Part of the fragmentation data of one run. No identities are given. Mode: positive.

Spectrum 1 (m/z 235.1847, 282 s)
Very strong (>70%)	86.0980
Strong (30-70%)	189.1636 / 192.9478 / 230.9914
Medium (10-30%)	189.0918 / 192.1337 / 193.1135

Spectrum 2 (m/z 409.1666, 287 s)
Very strong (>70%)	409.1613
Medium (10-30%)	228.9582 / 357.2258 / 373.2179 / 407.1691
Weak (<10%)	115.0809 / 183.8386 / 227.1245 / 306.1086 / 335.2169 / 360.2358 / 375.2102 / 380.8517 / 407.2077 / 407.2627

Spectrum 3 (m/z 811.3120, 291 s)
Very strong (>70%)	425.1360
Medium (10-30%)	409.1605 / 426.1495 / 427.1403
Weak (<10%)	201.1110 / 268.0718 / 281.0388 / 285.1418 / 292.9248 / 311.0135 / 341.1118 / 345.2423 / 353.1689 / 358.1878 / 381.1779 / 404.2226 / 424.1211 / 425.2285 / 460.9734 / 483.0190 / 710.4175 / 760.3880

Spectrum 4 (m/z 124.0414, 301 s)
Very strong (>70%)	90.9447

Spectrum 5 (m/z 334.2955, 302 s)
Very strong (>70%)	272.9500
Strong (30-70%)	163.0764 / 193.0122 / 253.0171 / 254.9797 / 278.2105 / 317.1566 / 317.2185
Medium (10-30%)	299.1919

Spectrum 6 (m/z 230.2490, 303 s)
Very strong (>70%)	230.2455
Medium (10-30%)	212.2370
Weak (<10%)	115.9998 / 176.0379 / 195.1417 / 203.9884

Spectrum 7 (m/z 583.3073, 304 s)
Very strong (>70%)	583.3071
Weak (<10%)	88.0469 / 95.0523 / 97.9906 / 125.1301 / 126.0295 / 143.1040 / 183.1036 / 219.1225 / 237.0988 / 260.9756 / 281.1560 / 396.2021 / 409.2141 / 423.1895 / 425.0773 / 437.1565 / 485.9910 / 545.3140 / 567.2980 / 581.2990 / 581.3430

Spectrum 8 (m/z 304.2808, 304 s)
Very strong (>70%)	304.2800
Medium (10-30%)	253.2217 / 268.2660 / 297.8624
Weak (<10%)	173.0760 / 229.0540 / 231.1210 / 235.9729 / 243.9222 / 251.2296 / 258.1963 / 275.0717 / 286.2818 / 287.2924 / 297.1026 / 302.2282

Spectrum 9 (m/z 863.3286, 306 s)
Very strong (>70%)	177.0556
Strong (30-70%)	325.1068
Medium (10-30%)	133.0279 / 162.0672 / 213.1106 / 268.1082 / 293.0732 / 315.0982 / 327.1533 / 349.9541 / 351.1569 / 353.1028 / 353.2365 / 361.1055 / 364.1378 / 409.1581 / 413.1384 / 482.2369 / 520.1665 / 575.3107 / 657.3224 / 721.2762

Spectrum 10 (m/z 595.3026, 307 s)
Very strong (>70%)	595.3093
Medium (10-30%)	123.0388 / 133.0844 / 205.0465 / 209.0834 / 209.1197 / 213.0743 / 231.0646 / 239.1286 / 265.1378 / 287.0129 / 311.0323 / 319.0941 / 409.1633 / 409.2450 / 515.0565 / 517.3200 / 525.2871 / 571.2177 / 593.3298
Weak (<10%)	363.2146 / 365.1906

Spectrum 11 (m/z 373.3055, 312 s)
Very strong (>70%)	373.3094
Strong (30-70%)	254.2422
Medium (10-30%)	239.0461 / 247.0994 / 255.2392 / 339.2797 / 357.2677
Weak (<10%)	225.1821 / 237.0984 / 273.1461 / 274.8844 / 313.2179 / 321.2564 / 353.2690 / 354.2292

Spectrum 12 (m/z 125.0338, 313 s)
Very strong (>70%)	84.9590

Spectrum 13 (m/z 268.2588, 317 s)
Very strong (>70%)	137.0609 / 167.0352 / 232.9581 / 249.2144
Strong (30-70%)	196.1399 / 251.0668 / 251.2043

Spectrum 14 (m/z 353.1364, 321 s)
Very strong (>70%)	353.1413
Strong (30-70%)	331.3064
Medium (10-30%)	109.0615 / 129.0650 / 182.0702 / 213.0499 / 215.1719 / 250.1126 / 318.1352 / 329.1755

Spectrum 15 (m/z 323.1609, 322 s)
Very strong (>70%)	323.1634
Medium (10-30%)	105.0678 / 107.0442 / 143.1052 / 163.1134 / 176.0808 / 180.9889 / 203.1039 / 205.1330 / 215.1064 / 217.1186 / 227.1037 / 305.1613 / 306.1593 / 307.2207 / 308.1310 / 321.1956
Weak (<10%)	182.0611 / 217.9502 / 295.0695 / 307.1856 / 321.1620

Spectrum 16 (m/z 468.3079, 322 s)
Very strong (>70%)	468.3127
Strong (30-70%)	184.0724
Medium (10-30%)	104.1032 / 107.0822 / 151.1123 / 171.0800 / 175.0986 / 200.1196 / 202.0953 / 207.0638 / 213.1186 / 219.1017 / 241.0698 / 305.1255 / 318.1803 / 319.1667 / 337.9241 / 353.1466 / 365.1308 / 425.2711 / 431.2855 / 451.2478

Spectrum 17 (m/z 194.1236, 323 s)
Very strong (>70%)	121.0981 / 135.0488 / 159.1095 / 167.0641

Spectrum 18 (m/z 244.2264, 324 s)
Very strong (>70%)	244.2291
Medium (10-30%)	171.1053
Weak (<10%)	135.1096 / 145.0059 / 177.0894 / 183.1672 / 186.0061 / 226.1848 / 228.1980

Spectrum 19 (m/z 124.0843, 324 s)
Very strong (>70%)	124.0879
Medium (10-30%)	102.9686 / 113.9602

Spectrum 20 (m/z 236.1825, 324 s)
Very strong (>70%)	86.0956 / 236.1832
Strong (30-70%)	219.1917

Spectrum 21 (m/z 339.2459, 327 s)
Very strong (>70%)	317.1846 / 339.2488
Strong (30-70%)	240.1332 / 279.2210 / 299.1550 / 320.2303
Medium (10-30%)	91.0548 / 97.0991 / 118.0880 / 165.0665 / 200.0400 / 213.0404 / 239.0841 / 239.1948 / 265.1255 / 297.1427 / 337.0823

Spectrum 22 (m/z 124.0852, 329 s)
Very strong (>70%)	124.0875
Weak (<10%)	84.0425 / 95.0837 / 107.0870

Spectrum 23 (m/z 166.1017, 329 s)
Very strong (>70%)	125.9898
Strong (30-70%)	120.9815 / 138.9906

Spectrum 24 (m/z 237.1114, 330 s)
Very strong (>70%)	119.0490
Medium (10-30%)	86.0959 / 235.1756
Weak (<10%)	97.0631 / 176.0371 / 212.9990

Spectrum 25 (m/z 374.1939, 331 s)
Very strong (>70%)	237.1132
Strong (30-70%)	119.0494
Medium (10-30%)	238.1159 / 255.2281
Weak (<10%)	120.0511 / 199.0949 / 211.1380 / 219.0929 / 249.0515 / 251.9672 / 256.2383 / 272.1673 / 313.2043 / 339.2148 / 341.2450 / 356.2046 / 367.1002 / 368.9321

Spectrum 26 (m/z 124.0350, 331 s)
Very strong (>70%)	124.0864
Strong (30-70%)	124.0391
Medium (10-30%)	123.0554
Weak (<10%)	124.1998

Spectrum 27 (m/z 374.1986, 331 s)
Very strong (>70%)	237.1122
Strong (30-70%)	119.0493 / 255.2298
Medium (10-30%)	238.1160 / 372.3032
Weak (<10%)	91.0506 / 120.0584 / 155.1426 / 165.0259 / 182.0891 / 234.1217 / 256.2334 / 271.1987 / 292.9953 / 299.2372 / 331.2083 / 334.9130 / 354.3057

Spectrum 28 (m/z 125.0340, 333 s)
Very strong (>70%)	84.9608

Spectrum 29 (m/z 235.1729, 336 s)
Very strong (>70%)	86.0979
Strong (30-70%)	165.0871 / 191.1056 / 210.9501
Medium (10-30%)	210.9684 / 219.0721

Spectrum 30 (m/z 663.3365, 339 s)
Very strong (>70%)	663.3362
Medium (10-30%)	128.0598 / 133.0849 / 205.1159 / 211.1182 / 227.1214 / 249.1058 / 255.1035 / 277.1804 / 279.0828 / 302.3087 / 303.1043 / 347.2380 / 353.2168 / 354.8042 / 413.2626 / 465.2932 / 513.3255 / 521.2729 / 590.2129 / 625.3728 / 661.3533

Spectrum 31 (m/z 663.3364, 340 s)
Very strong (>70%)	663.3326
Strong (30-70%)	249.1126
Medium (10-30%)	110.0691 / 133.0807 / 151.1112 / 219.1733 / 221.1564 / 245.9246 / 255.1572 / 303.3058 / 332.0317 / 349.2093 / 399.2928 / 437.2085 / 438.2976 / 469.1812 / 478.2369 / 479.2826 / 500.7668 / 510.0751 / 546.1711 / 606.8698

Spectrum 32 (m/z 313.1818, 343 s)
Very strong (>70%)	313.1849
Strong (30-70%)	85.1024 / 91.0511 / 159.0107 / 293.2162
Medium (10-30%)	105.0704 / 124.0887 / 169.1991 / 186.8483 / 187.1124 / 197.0942 / 230.1422 / 277.2196 / 295.1823 / 296.2853 / 297.2668 / 297.2971
Weak (<10%)	187.2320 / 254.9749 / 272.1620 / 281.2124

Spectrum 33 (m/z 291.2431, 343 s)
Very strong (>70%)	291.2392
Medium (10-30%)	95.0852 / 107.0673 / 121.1000 / 163.1154 / 166.1001 / 175.1467 / 220.8917 / 256.2372 / 271.2239 / 275.2540

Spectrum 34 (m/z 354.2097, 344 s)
Very strong (>70%)	331.1927
Strong (30-70%)	313.1824 / 331.2961
Medium (10-30%)	91.0569 / 129.0549 / 159.0061 / 211.0432 / 259.2259 / 264.2432 / 317.2016 / 332.2961
Weak (<10%)	283.2309 / 290.1382 / 314.1675 / 319.2971 / 332.1882

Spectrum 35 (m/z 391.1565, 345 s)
Very strong (>70%)	391.1519
Strong (30-70%)	259.1619 / 389.2176
Medium (10-30%)	161.0958 / 164.0292 / 167.0305 / 167.0718 / 171.1154 / 209.1516 / 219.9872 / 288.1947 / 292.0258 / 311.2551 / 375.1604
Weak (<10%)	260.1918

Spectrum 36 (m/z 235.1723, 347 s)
Very strong (>70%)	86.0962 / 95.0800 / 152.9481
Medium (10-30%)	188.0840

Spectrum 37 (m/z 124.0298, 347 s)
Very strong (>70%)	124.0877
Weak (<10%)	123.0882 / 124.0361

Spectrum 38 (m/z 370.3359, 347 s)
Very strong (>70%)	281.2462
Medium (10-30%)	125.0254 / 133.1000 / 175.0800 / 222.9284 / 235.0949 / 245.9374 / 253.0755 / 345.2014 / 349.0036
Weak (<10%)	289.0830 / 308.2871 / 311.1108

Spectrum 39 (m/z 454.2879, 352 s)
Very strong (>70%)	313.2774
Strong (30-70%)	454.2896
Medium (10-30%)	98.9836 / 139.1064 / 205.0448 / 239.2430 / 240.1095 / 244.1718 / 282.2787 / 307.9635 / 331.2270 / 354.2165 / 357.1424 / 378.1565 / 393.2872 / 397.2375 / 405.1555 / 413.1128 / 436.2811
Weak (<10%)	247.0701 / 265.2085 / 325.2246

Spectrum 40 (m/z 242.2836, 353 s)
Very strong (>70%)	242.2831
Weak (<10%)	152.0164

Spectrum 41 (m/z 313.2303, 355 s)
Very strong (>70%)	149.1277 / 280.2674 / 297.0483
Strong (30-70%)	109.0983 / 205.0082 / 216.9827 / 237.2205 / 285.9098
Medium (10-30%)	239.1295

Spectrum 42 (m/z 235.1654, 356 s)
Very strong (>70%)	86.0950
Strong (30-70%)	198.9822 / 217.1976
Medium (10-30%)	206.1293

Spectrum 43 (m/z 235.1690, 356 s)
Very strong (>70%)	235.1705
Medium (10-30%)	86.0963 / 193.1176 / 193.9404 / 210.9521
Weak (<10%)	209.0698

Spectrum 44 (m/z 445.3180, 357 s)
Very strong (>70%)	445.3119
Medium (10-30%)	123.0396 / 129.0214 / 275.1582 / 319.2227 / 410.2704 / 442.1874 / 443.2614
Weak (<10%)	261.1088 / 329.2405 / 345.1378 / 365.1765 / 401.1432 / 411.2451 / 425.1998 / 427.2635 / 437.1780

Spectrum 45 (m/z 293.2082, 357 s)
Very strong (>70%)	293.2076
Medium (10-30%)	107.0683 / 122.1061 / 125.0301 / 175.0372 / 272.1559 / 291.2457
Weak (<10%)	111.0832 / 167.0830 / 275.1987 / 277.2271

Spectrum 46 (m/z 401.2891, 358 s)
Very strong (>70%)	401.2844
Strong (30-70%)	296.2968
Medium (10-30%)	341.2043 / 350.1738
Weak (<10%)	133.0683 / 152.0658 / 249.1033 / 274.2460 / 299.1344 / 300.1766 / 325.2349 / 341.7115 / 384.3503 / 399.1345 / 399.2450 / 399.3608

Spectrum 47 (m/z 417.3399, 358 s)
Very strong (>70%)	417.3340
Strong (30-70%)	277.1085 / 351.1556 / 381.3168
Medium (10-30%)	95.0901 / 109.0687 / 137.1318 / 175.1154 / 177.1301 / 256.1731 / 283.2066 / 292.8859 / 303.1868 / 314.1673 / 335.2604 / 415.2169
Weak (<10%)	326.1616 / 385.1178

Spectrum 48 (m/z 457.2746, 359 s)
Very strong (>70%)	369.1582
Strong (30-70%)	162.0735 / 265.1340 / 277.2109 / 283.1259 / 285.1782 / 303.1796 / 387.1910 / 393.1577 / 417.3390 / 418.3337 / 420.2666 / 423.2921 / 455.2766
Medium (10-30%)	177.0996 / 191.1384 / 207.1383 / 276.0367 / 394.1640 / 427.2177 / 442.1705

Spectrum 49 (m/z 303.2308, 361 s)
Very strong (>70%)	105.0691 / 187.1138 / 193.1923 / 239.2065 / 243.2119 / 257.1946
Strong (30-70%)	138.1289 / 143.1028 / 161.0920 / 161.1326 / 183.1078 / 191.1017 / 201.1258 / 211.1604 / 211.1998 / 219.1719 / 233.1549 / 247.1714 / 253.0820 / 267.2103 / 285.2265 / 286.2203

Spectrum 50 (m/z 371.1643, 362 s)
Very strong (>70%)	371.1627
Strong (30-70%)	346.2119
Medium (10-30%)	143.0500 / 212.1429 / 217.2084 / 241.0732 / 262.9893 / 328.2036 / 347.2187 / 348.2178 / 354.2917
Weak (<10%)	211.1258 / 310.1920 / 337.2377 / 345.2183 / 353.2802 / 355.2546 / 369.1533

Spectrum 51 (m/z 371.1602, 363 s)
Very strong (>70%)	371.1642
Medium (10-30%)	91.0532 / 123.0825 / 262.1926
Weak (<10%)	147.0648 / 147.1138 / 329.2125 / 329.2863 / 346.2081 / 348.2042 / 351.2886 / 355.2740 / 369.1780

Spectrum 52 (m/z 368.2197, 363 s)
Very strong (>70%)	345.2093
Strong (30-70%)	327.2039
Medium (10-30%)	91.0546 / 159.1149 / 164.1125 / 328.2047 / 346.2127 / 347.2005
Weak (<10%)	149.0171 / 171.0067 / 199.0448 / 231.0934 / 245.1021 / 276.1830 / 348.2085 / 363.2104

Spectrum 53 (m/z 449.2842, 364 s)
Very strong (>70%)	419.1756 / 449.2882
Medium (10-30%)	141.0860 / 177.0184 / 215.0845 / 234.8661 / 300.0206 / 359.2398 / 363.2115 / 365.1582 / 383.1500 / 386.1746 / 405.2871 / 407.1702 / 415.3313 / 420.1684 / 420.1995 / 424.1645 / 439.1756 / 443.1927 / 446.1956 / 447.2767

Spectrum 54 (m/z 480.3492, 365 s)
Very strong (>70%)	104.1087 / 240.0966 / 355.2485 / 399.3172
Strong (30-70%)	124.9985 / 181.0347 / 226.1354 / 237.9299 / 293.0313 / 319.2215 / 321.2399 / 333.1935 / 425.3596 / 433.0876 / 435.1537 / 476.1736 / 478.2112
Medium (10-30%)	163.0639 / 236.0925 / 428.2947

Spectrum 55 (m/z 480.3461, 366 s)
Very strong (>70%)	480.3398
Medium (10-30%)	95.0852 / 104.1037 / 152.0679 / 169.0335 / 173.0835 / 267.1490 / 367.2353 / 399.3133
Weak (<10%)	184.0739 / 208.0949 / 240.0978 / 341.6658 / 358.2055 / 360.1125 / 365.1510 / 381.2174 / 421.2220 / 440.1504 / 449.2333 / 459.1075 / 478.2636

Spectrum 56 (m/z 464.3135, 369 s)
Very strong (>70%)	464.3184
Strong (30-70%)	292.3008
Medium (10-30%)	215.1868 / 221.1443 / 252.9851 / 279.1987 / 292.0186 / 302.1660 / 310.3143 / 311.3111 / 359.2045 / 374.0376 / 375.1783 / 401.1673 / 428.3195 / 446.3017
Weak (<10%)	195.0613 / 201.0179 / 301.1799 / 322.3098 / 416.2170 / 461.2983

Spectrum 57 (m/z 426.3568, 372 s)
Very strong (>70%)	309.2831 / 426.3559
Strong (30-70%)	385.1690
Medium (10-30%)	175.0733 / 222.9680 / 225.1133 / 256.1661 / 278.0406 / 314.1264 / 341.1582 / 341.2401 / 370.2993 / 379.2711 / 393.2246 / 401.1808 / 409.3900 / 410.2375 / 419.1965 / 424.3194
Weak (<10%)	255.1772 / 353.2912

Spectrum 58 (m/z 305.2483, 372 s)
Very strong (>70%)	175.1440
Strong (30-70%)	287.1120
Medium (10-30%)	121.1001 / 149.0697 / 161.1305 / 193.1268 / 236.9162 / 243.0543 / 286.2248
Weak (<10%)	97.1066 / 303.2216

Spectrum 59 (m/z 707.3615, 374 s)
Very strong (>70%)	707.3572
Medium (10-30%)	168.1048 / 177.1091 / 213.1114 / 214.0948 / 230.1485 / 245.1061 / 321.2086 / 579.9885 / 587.4114
Weak (<10%)	221.1470 / 251.1370 / 313.8268 / 379.2114 / 433.2355 / 435.3650 / 441.2092 / 485.3124 / 494.3224 / 573.2424 / 607.4307 / 641.4692

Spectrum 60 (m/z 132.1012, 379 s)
Very strong (>70%)	132.1033
Strong (30-70%)	86.0955

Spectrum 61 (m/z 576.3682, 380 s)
Very strong (>70%)	371.2432
Strong (30-70%)	189.1094 / 227.1272 / 330.1552 / 541.3413
Medium (10-30%)	103.0423 / 120.0203 / 125.0949 / 133.0827 / 179.1377 / 201.1437 / 235.0410 / 253.1214 / 262.0339 / 301.1341 / 372.2430 / 387.2415 / 397.2219 / 398.2379 / 543.3591 / 557.3785 / 559.3406

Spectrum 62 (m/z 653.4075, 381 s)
Very strong (>70%)	653.4022
Strong (30-70%)	184.0737
Medium (10-30%)	89.0608 / 133.0981 / 151.1152 / 155.0468 / 166.0225 / 171.0965 / 186.0753 / 189.1143 / 213.0043 / 238.1076 / 286.1845 / 325.2077 / 343.2041 / 386.7404 / 406.4859 / 449.3376 / 609.3741 / 635.4489 / 651.2747 / 651.4124

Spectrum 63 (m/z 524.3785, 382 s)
Very strong (>70%)	184.0753
Medium (10-30%)	167.1046 / 185.0725 / 308.2966 / 383.2434 / 421.2953
Weak (<10%)	83.0487 / 135.0803 / 143.0932 / 153.0913 / 199.1447 / 225.1027 / 246.1395 / 313.0138 / 341.3021 / 366.1319 / 385.2438 / 411.3217 / 465.2525 / 491.2717 / 505.3492 / 517.2108

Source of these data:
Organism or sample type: Homo sapiens
MS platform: maXis
Preparation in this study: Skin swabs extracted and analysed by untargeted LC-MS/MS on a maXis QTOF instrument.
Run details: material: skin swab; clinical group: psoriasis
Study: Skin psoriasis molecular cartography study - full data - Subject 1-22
